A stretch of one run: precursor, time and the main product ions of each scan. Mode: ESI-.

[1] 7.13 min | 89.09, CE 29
87.78 [8]
88.82 [100]

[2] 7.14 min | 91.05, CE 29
89.90 [8]
90.87 [100]

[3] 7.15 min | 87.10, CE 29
85.80 [5]
86.76 [100]

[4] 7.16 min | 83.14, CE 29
82.78 [100]

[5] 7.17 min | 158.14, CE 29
86.88 [1]
96.97 [1]
110.96 [1]
111.85 [1]
112.79 [3]
114.94 [1]
128.75 [2]
138.85 [2]
140.85 [1]
157.99 [100]

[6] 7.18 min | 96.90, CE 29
52.69 [3]
96.92 [100]

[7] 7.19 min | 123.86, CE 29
61.63 [100]
79.66 [84]
104.70 [7]
123.91 [47]

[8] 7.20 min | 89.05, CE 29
87.98 [9]
88.84 [100]

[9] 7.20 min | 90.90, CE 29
59.96 [1]
90.79 [100]

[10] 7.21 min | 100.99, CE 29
68.95 [1]
72.71 [1]
74.91 [1]
81.58 [1]
100.81 [100]

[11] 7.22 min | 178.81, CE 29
133.71 [5]
134.80 [100]
161.01 [12]

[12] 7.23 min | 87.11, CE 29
85.81 [7]
86.79 [100]

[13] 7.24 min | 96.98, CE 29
52.72 [3]
96.63 [100]

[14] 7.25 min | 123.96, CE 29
61.68 [100]
79.60 [97]
104.86 [10]
123.90 [52]

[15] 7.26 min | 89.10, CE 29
60.91 [1]
88.81 [100]

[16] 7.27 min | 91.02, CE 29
58.93 [1]
61.09 [1]
90.70 [100]

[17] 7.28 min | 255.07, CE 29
118.75 [3]
123.38 [4]
169.02 [3]
179.04 [3]
180.45 [3]
184.41 [4]
193.09 [17]
196.90 [11]
210.81 [27]
214.74 [4]
232.02 [15]
233.70 [3]
235.03 [17]
236.04 [5]
237.09 [47]
238.03 [21]
240.86 [20]
241.99 [4]
245.41 [17]
255.12 [100]

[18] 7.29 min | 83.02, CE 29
81.65 [2]
82.65 [100]

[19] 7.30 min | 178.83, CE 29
134.70 [100]
160.93 [15]

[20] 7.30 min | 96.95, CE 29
52.76 [3]
96.72 [100]

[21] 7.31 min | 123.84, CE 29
61.65 [100]
79.54 [91]
104.80 [5]
123.82 [47]

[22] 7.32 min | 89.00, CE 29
58.95 [1]
88.76 [100]

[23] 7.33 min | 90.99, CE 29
70.97 [1]
90.81 [100]

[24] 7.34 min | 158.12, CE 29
110.93 [1]
111.84 [1]
112.85 [4]
113.98 [1]
114.93 [1]
116.95 [1]
138.97 [2]
141.05 [1]
158.05 [100]

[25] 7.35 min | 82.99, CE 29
81.98 [3]
82.69 [100]

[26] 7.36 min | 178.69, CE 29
134.86 [100]
160.89 [14]

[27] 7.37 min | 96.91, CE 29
52.67 [3]
96.70 [100]

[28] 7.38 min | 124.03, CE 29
61.64 [100]
79.56 [72]
104.86 [7]
123.97 [34]

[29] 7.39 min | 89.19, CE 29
58.89 [78]
86.89 [100]

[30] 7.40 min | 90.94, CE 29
70.91 [1]
71.92 [1]
90.80 [100]

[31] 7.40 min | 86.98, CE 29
85.66 [10]
86.66 [100]

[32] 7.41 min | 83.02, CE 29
82.71 [100]

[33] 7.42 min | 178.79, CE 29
134.66 [100]
160.94 [12]
179.03 [4]

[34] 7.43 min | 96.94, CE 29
52.78 [3]
96.77 [100]

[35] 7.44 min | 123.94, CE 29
61.75 [100]
79.54 [77]
104.89 [7]
123.79 [41]

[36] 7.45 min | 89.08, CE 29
87.88 [8]
88.84 [100]

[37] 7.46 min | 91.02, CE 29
71.88 [1]
88.88 [1]
90.67 [100]

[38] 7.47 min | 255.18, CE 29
89.63 [3]
112.86 [4]
114.79 [3]
120.69 [3]
125.05 [3]
152.61 [3]
182.37 [7]
193.23 [3]
195.16 [13]
197.03 [4]
210.11 [4]
210.93 [12]
212.14 [5]
223.06 [3]
225.07 [6]
227.23 [7]
228.95 [7]
232.00 [8]
233.06 [7]
235.81 [8]
237.18 [23]
239.21 [2]
241.06 [3]
242.41 [10]
245.36 [2]
255.13 [100]

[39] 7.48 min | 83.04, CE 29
82.72 [100]

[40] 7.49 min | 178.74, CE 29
134.59 [100]
135.24 [4]
161.00 [19]

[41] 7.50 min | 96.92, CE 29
52.64 [4]
96.67 [100]

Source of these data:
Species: Nicotiana tabacum
Run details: method: LC-MS negative ion mode, Thermo LTQ; strain: White Burley; material: leaf
Project: M-CMV infected Nicotiana tabacum
